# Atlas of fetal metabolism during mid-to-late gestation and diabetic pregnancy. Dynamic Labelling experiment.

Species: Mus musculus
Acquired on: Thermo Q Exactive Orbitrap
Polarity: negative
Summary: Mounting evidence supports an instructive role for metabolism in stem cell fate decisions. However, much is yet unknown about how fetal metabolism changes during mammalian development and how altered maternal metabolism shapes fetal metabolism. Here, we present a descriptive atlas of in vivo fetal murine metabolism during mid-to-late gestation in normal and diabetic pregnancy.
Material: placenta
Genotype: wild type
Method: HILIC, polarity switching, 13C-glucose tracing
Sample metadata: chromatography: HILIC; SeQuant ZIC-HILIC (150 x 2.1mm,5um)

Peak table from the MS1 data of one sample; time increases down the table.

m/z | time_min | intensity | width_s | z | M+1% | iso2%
785.1719 | 9.46 | 3.0e4 | 23 | - | - | -
609.9602 | 9.46 | 3.0e4 | 16 | - | - | -
506.0373 | 9.46 | 2.9e4 | 13 | - | - | -
883.1477 | 9.46 | 2.8e4 | 16 | - | - | -
540.0515 | 9.46 | 2.8e4 | 16 | - | - | -
587.1807 | 9.46 | 2.6e4 | 23 | - | - | -
208.0274 | 9.46 | 2.3e4 | 23 | - | - | -
139.0419 | 9.46 | 2.2e4 | 23 | - | - | -
117.0655 | 9.46 | 1.5e4 | 29 | - | - | -
404.0126 | 9.52 | 1.9e5 | 19 | - | - | -
388.9645 | 9.52 | 1.7e5 | 26 | - | - | -
152.9848 | 9.52 | 1.7e5 | 23 | - | - | -
242.0329 | 9.52 | 1.6e5 | 23 | - | - | -
75.0073 | 9.52 | 1.5e5 | 39 | - | - | -
240.5464 | 9.52 | 1.2e5 | 19 | 2 | 21 | -
647.9273 | 9.52 | 1.0e5 | 23 | - | - | -
239.0025 | 9.52 | 9.7e4 | 30 | - | - | -
565.9533 | 9.52 | 9.6e4 | 19 | - | - | -
310.9875 | 9.52 | 8.9e4 | 26 | - | - | -
503.1601 | 9.52 | 7.7e4 | 26 | - | - | -
111.0186 | 9.52 | 7.0e4 | 23 | - | - | -
203.1025 | 9.52 | 6.2e4 | 13 | - | - | -
543.9427 | 9.52 | 5.0e4 | 19 | - | - | -
157.0104 | 9.52 | 4.6e4 | 29 | - | - | -
135.0327 | 9.52 | 4.5e4 | 33 | - | - | -
583.9637 | 9.52 | 4.4e4 | 16 | - | - | -
73.9137 | 9.52 | 4.4e4 | 13 | - | - | -
283.5244 | 9.52 | 4.0e4 | 13 | - | - | -
668.9872 | 9.52 | 3.9e4 | 16 | - | - | -
387.9682 | 9.52 | 3.9e4 | 29 | - | - | -
580.0771 | 9.52 | 3.8e4 | 19 | - | - | -
687.1940 | 9.52 | 3.8e4 | 19 | - | - | -
745.9043 | 9.52 | 3.5e4 | 16 | - | - | -
545.1704 | 9.52 | 3.5e4 | 23 | - | - | -
513.9725 | 9.52 | 3.4e4 | 13 | - | - | -
602.0591 | 9.52 | 3.2e4 | 16 | - | - | -
739.0563 | 9.52 | 3.1e4 | 13 | - | - | -
481.0483 | 9.52 | 3.1e4 | 16 | - | - | -
585.5994 | 9.52 | 3.0e4 | 13 | - | - | -
806.2315 | 9.52 | 3.0e4 | 19 | - | - | -
